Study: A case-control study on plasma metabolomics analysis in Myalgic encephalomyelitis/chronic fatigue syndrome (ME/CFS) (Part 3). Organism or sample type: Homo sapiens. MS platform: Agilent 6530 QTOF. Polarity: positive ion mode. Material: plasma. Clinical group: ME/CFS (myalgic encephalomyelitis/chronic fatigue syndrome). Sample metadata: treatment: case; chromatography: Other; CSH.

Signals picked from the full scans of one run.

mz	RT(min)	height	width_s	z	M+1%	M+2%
956.862	10.53	2.2e4	9	-	-	-
961.887	10.53	1.4e4	6	-	-	-
942.843	10.54	1.5e4	9	-	-	-
984.894	10.56	6.2e4	9	1	72	30
928.819	10.56	3.1e4	15	-	-	-
957.865	10.56	1.6e4	8	-	-	-
943.847	10.57	1.1e4	8	-	-	-
212.195	10.59	2.1e4	5	-	-	-
122.056	10.61	1.2e4	3	-	-	-
836.769	10.63	5.6e4	9	1	64	23
907.847	10.63	2.0e4	6	-	-	-
862.785	10.64	1.6e5	7	-	-	-
932.861	10.64	7.2e4	7	-	-	-
934.869	10.65	1.8e4	7	1	30	-
863.788	10.68	1.0e5	7	1	35	-
889.803	10.68	6.7e4	8	1	39	12
933.866	10.68	5.2e4	7	-	-	-
867.743	10.68	1.5e4	7	1	83	26
888.800	10.70	8.9e4	8	-	-	-
227.206	10.70	7.6e4	16	-	-	-
226.211	10.70	3.4e4	16	-	-	-
973.896	10.70	1.8e4	9	1	31	10
253.239	10.70	1.6e4	17	-	-	-
240.227	10.70	1.3e4	15	-	-	-
425.197	10.75	2.2e4	15	-	-	-
952.834	10.76	1.9e4	11	-	-	-
211.193	10.77	2.3e5	17	1	13	32
225.209	10.77	2.2e5	16	-	-	-
239.224	10.77	8.0e4	16	-	-	-
439.212	10.77	2.0e4	15	-	-	-
953.837	10.77	1.9e4	17	1	51	22
241.221	10.78	2.7e4	16	1	16	-
1010.910	10.78	2.1e4	9	1	67	27
996.896	10.78	3.1e4	13	1	79	35
926.826	10.82	1.6e5	5	1	72	-
935.896	10.82	4.1e4	8	1	37	13
825.787	10.83	7.2e4	6	-	-	-
855.755	10.83	6.8e4	7	-	-	-
934.891	10.84	6.6e4	8	-	-	-
920.878	10.85	2.6e5	7	1	61	23
824.784	10.85	1.2e5	6	-	-	-
856.759	10.85	3.8e4	7	1	38	8
919.861	10.85	2.8e4	7	-	-	-
939.731	10.85	1.6e4	7	-	-	-
898.750	10.85	1.4e4	7	1	46	-
854.812	10.85	1.3e4	6	-	-	-
932.877	10.86	6.8e4	7	-	-	-
894.863	10.86	2.9e4	5	1	63	24
826.790	10.86	2.3e4	6	1	26	-
850.799	10.87	1.5e6	6	1	61	19
906.852	10.87	4.2e4	7	-	-	-
892.840	10.87	1.7e4	7	1	52	-
891.833	10.87	1.1e4	3	-	-	-
876.814	10.88	5.3e6	7	1	66	23
946.894	10.88	8.8e5	7	1	66	24
881.771	10.88	2.5e5	8	1	62	22
960.910	10.88	1.8e5	7	1	69	23
918.856	10.88	5.3e4	7	-	-	-
933.882	10.88	4.3e4	6	-	-	-
917.843	10.88	3.0e4	6	-	-	-
897.747	10.88	1.7e4	7	-	-	-
902.828	10.89	1.9e6	6	1	70	25
972.906	10.89	2.6e5	7	1	70	26
391.287	10.89	1.0e5	8	1	32	6
958.889	10.89	2.3e4	9	1	68	-
944.868	10.89	1.8e4	9	1	66	-
963.918	10.89	1.2e4	7	-	-	-
940.737	10.89	1.1e4	7	1	75	46
369.353	10.91	1.2e6	6	1	29	5
668.642	10.91	4.5e5	6	1	54	14
929.840	10.91	6.9e4	8	1	58	21
908.785	10.91	6.3e4	4	1	37	-
986.920	10.91	5.4e4	9	1	78	31
1019.964	10.91	4.6e4	6	1	87	37
1324.203	10.92	7.8e4	6	1	102	53
928.837	10.92	5.9e4	11	-	-	-
673.596	10.92	4.0e4	7	1	51	13
1298.182	10.92	3.8e4	5	1	94	50
864.801	11.02	5.5e4	9	1	58	20
869.831	11.05	1.6e5	6	1	58	20
939.909	11.05	8.6e4	5	1	67	23
890.815	11.05	8.5e4	7	1	65	25
953.924	11.05	4.8e4	6	1	69	28
874.788	11.05	1.6e4	7	1	70	-
896.831	11.05	1.3e4	6	1	63	26
925.892	11.05	1.2e4	6	1	63	-
122.057	11.10	1.2e4	32	-	-	-
852.801	11.23	5.6e4	6	1	59	21
934.876	11.24	2.1e4	7	-	-	-
964.916	11.24	1.8e4	7	1	31	10
904.833	11.25	4.2e5	5	1	70	26
878.818	11.25	3.7e5	5	1	63	22
948.894	11.25	1.4e5	6	1	64	24
930.848	11.25	3.4e4	7	-	-	-
883.773	11.25	2.9e4	6	1	69	23
922.879	11.25	2.8e4	7	1	66	23
960.894	11.25	2.0e4	7	1	71	-
936.891	11.25	1.7e4	7	1	61	20
946.877	11.25	1.7e4	7	1	67	-
1000.925	11.25	1.2e4	8	-	-	-
974.910	11.26	1.5e5	6	1	70	26
920.861	11.26	1.6e4	7	1	60	-
962.910	11.27	7.4e4	7	1	65	-
988.926	11.27	7.2e4	7	1	73	26
931.848	11.27	4.5e4	6	1	57	20
935.876	11.27	1.4e4	7	-	-	-
909.791	11.27	3.6e4	6	1	69	26
122.058	11.31	1.3e4	28	-	-	-
722.680	11.37	4.1e4	6	1	56	22
369.350	11.37	2.7e4	6	1	32	-
806.773	11.37	1.6e4	6	1	63	23
792.758	11.37	1.5e4	7	1	72	23
367.332	11.38	3.3e4	6	1	32	-
241.221	11.47	3.0e4	45	1	18	-
186.057	11.50	4.1e4	46	-	-	-
439.212	11.51	2.6e4	43	-	-	-
214.193	11.51	1.2e4	46	-	-	-
253.239	11.51	1.7e4	46	-	-	-
239.224	11.55	8.8e4	45	-	-	-
228.208	11.55	1.3e4	45	-	-	-
425.196	11.56	2.8e4	26	-	-	-
932.862	11.59	1.9e4	6	1	90	44
906.847	11.60	4.7e4	6	1	71	27
880.831	11.60	1.6e4	10	1	70	-
991.943	11.60	1.2e4	6	-	-	-
950.908	11.60	1.1e4	6	-	-	-
977.927	11.61	1.6e4	6	1	44	-
976.923	11.63	2.5e4	6	-	-	-
990.939	11.63	1.6e4	6	-	-	-
205.085	11.75	6.9e4	9	-	-	-
751.706	11.75	2.2e4	10	-	-	-
787.609	11.75	1.2e4	5	1	58	53
369.350	11.75	2.2e6	6	1	32	4
724.695	11.75	1.9e6	6	1	56	16
279.158	11.75	1.9e5	8	1	20	3
1076.012	11.75	1.5e5	6	1	81	35
391.283	11.75	1.0e5	8	1	28	5
707.669	11.75	2.3e4	6	1	58	19
1436.311	11.76	1.9e5	6	1	111	60
729.651	11.76	1.3e5	6	1	55	15
149.023	11.76	5.6e4	8	-	-	-
752.713	11.76	1.8e4	10	1	43	14
781.761	11.76	1.2e4	11	-	-	-
478.388	11.77	1.6e5	59	1	37	7
206.089	11.77	1.2e4	8	-	-	-
808.789	11.80	4.7e4	11	1	55	20
794.773	11.80	4.0e4	11	1	61	-
301.141	11.80	2.0e4	79	1	26	-
766.742	11.80	1.8e4	10	1	57	19
780.758	11.80	1.7e4	11	-	-	-
960.889	11.86	1.3e4	4	1	80	35
122.056	11.87	1.3e4	62	-	-	-
934.877	11.87	1.2e4	4	1	80	-
751.562	11.91	1.2e4	91	-	-	-
750.558	12.00	1.9e4	106	-	-	-
492.404	12.17	3.5e4	62	-	-	-
380.278	12.24	2.1e4	59	-	-	-
367.266	12.29	3.0e4	47	-	-	-
369.351	12.31	9.8e4	3	1	26	5
1115.080	12.31	9.5e4	3	1	79	33
1027.977	12.31	5.8e4	3	1	88	31
1129.096	12.31	3.4e4	3	1	75	35
1045.004	12.31	2.8e4	3	1	76	34
659.633	12.31	2.1e4	3	1	46	-
366.263	12.42	1.2e5	59	-	-	-
253.239	12.42	2.2e4	52	-	-	-
121.120	12.44	2.0e4	47	-	-	-
493.407	12.55	1.4e4	61	-	-	-
522.879	12.62	2.3e4	51	1	33	-
563.943	12.63	1.6e5	52	1	37	15
239.224	12.63	1.1e5	52	1	16	35
549.927	12.63	3.8e4	52	1	43	17
546.917	12.63	1.2e4	52	-	-	-
146.154	12.63	1.2e4	57	-	-	-
130.159	12.63	5.2e5	108	1	11	-
211.193	12.63	4.1e5	50	1	12	35
225.208	12.63	3.5e5	51	1	14	33
132.138	12.63	1.8e5	51	1	9	-
561.948	12.63	2.6e4	52	1	38	-
228.104	12.63	1.4e4	30	-	-	-
129.102	12.64	5.9e4	4	-	-	-
550.627	12.64	2.7e4	3	1	48	12
197.177	12.64	1.7e4	17	1	22	30
125.107	12.64	1.5e4	61	1	17	-
139.123	12.64	1.4e4	36	-	-	-
368.424	12.64	1.2e4	3	-	-	-
160.180	12.67	5.1e4	2	-	-	-
301.142	12.67	1.9e4	4	1	21	-
242.121	12.67	1.3e4	3	1	26	-
300.147	12.67	1.2e4	4	-	-	-
425.196	12.69	6.7e4	10	1	17	-
439.212	12.70	5.6e4	10	1	14	-
453.227	12.70	1.2e4	17	1	21	-
122.065	13.03	1.2e4	20	-	-	-
125.986	13.06	1.2e4	37	-	-	-
122.062	13.08	1.4e4	5	-	-	-
122.068	13.14	1.4e4	3	-	-	-
122.067	13.27	1.4e4	16	-	-	-
129.102	13.51	3.2e4	4	-	-	-
122.065	13.51	1.4e4	8	-	-	-
